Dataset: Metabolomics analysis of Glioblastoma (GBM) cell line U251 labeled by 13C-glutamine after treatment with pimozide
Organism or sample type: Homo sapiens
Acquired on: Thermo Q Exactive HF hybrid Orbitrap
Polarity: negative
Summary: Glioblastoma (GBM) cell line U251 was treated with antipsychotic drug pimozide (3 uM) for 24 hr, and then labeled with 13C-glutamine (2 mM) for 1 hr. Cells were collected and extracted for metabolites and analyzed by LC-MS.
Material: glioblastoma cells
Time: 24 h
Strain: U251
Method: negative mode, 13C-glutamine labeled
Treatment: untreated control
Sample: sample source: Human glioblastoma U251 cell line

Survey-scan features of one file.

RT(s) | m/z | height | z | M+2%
962 | 245.139 | 2.0e5 | 1 | -
966 | 329.190 | 1.8e5 | 1 | -
969 | 173.118 | 1.7e5 | 1 | -
970 | 211.000 | 2.3e5 | - | -
975 | 159.103 | 2.7e5 | 1 | -
982 | 257.139 | 2.1e5 | 1 | -
987 | 239.092 | 2.2e5 | 1 | -
990 | 162.839 | 2.1e5 | - | -
990 | 245.002 | 1.8e5 | - | -
994 | 207.066 | 1.9e5 | - | -
994 | 308.998 | 5.1e5 | - | -
996 | 239.092 | 1.9e5 | 1 | -
1001 | 257.139 | 3.0e5 | 1 | -
1002 | 187.098 | 2.0e5 | 1 | -
1006 | 168.103 | 2.4e5 | - | -
1007 | 190.994 | 1.8e5 | - | -
1008 | 228.990 | 8.3e5 | 1 | -
1008 | 231.006 | 3.7e5 | - | -
1008 | 323.013 | 3.2e5 | - | -
1008 | 183.005 | 2.8e5 | - | -
1008 | 170.987 | 2.0e5 | - | -
1010 | 159.103 | 2.3e5 | 1 | -
1010 | 152.997 | 1.7e5 | - | -
1011 | 294.982 | 1.8e5 | - | -
1013 | 239.092 | 2.4e5 | - | -
1013 | 293.006 | 2.3e5 | - | -
1013 | 208.984 | 2.1e5 | - | -
1013 | 211.097 | 8.2e5 | 1 | 1
1013 | 176.998 | 3.3e5 | 1 | -
1013 | 247.001 | 9.8e5 | - | -
1019 | 162.839 | 2.5e5 | - | -
1019 | 160.842 | 2.7e5 | - | -
1020 | 215.129 | 1.0e6 | 1 | 2
1029 | 152.035 | 2.3e5 | - | -
1029 | 205.009 | 1.6e5 | - | -
1029 | 278.152 | 4.6e5 | 1 | 31
1029 | 310.163 | 4.1e5 | 1 | -
1030 | 341.004 | 4.6e5 | 1 | -
1030 | 355.020 | 3.3e5 | 1 | -
1030 | 173.118 | 4.4e5 | 1 | -
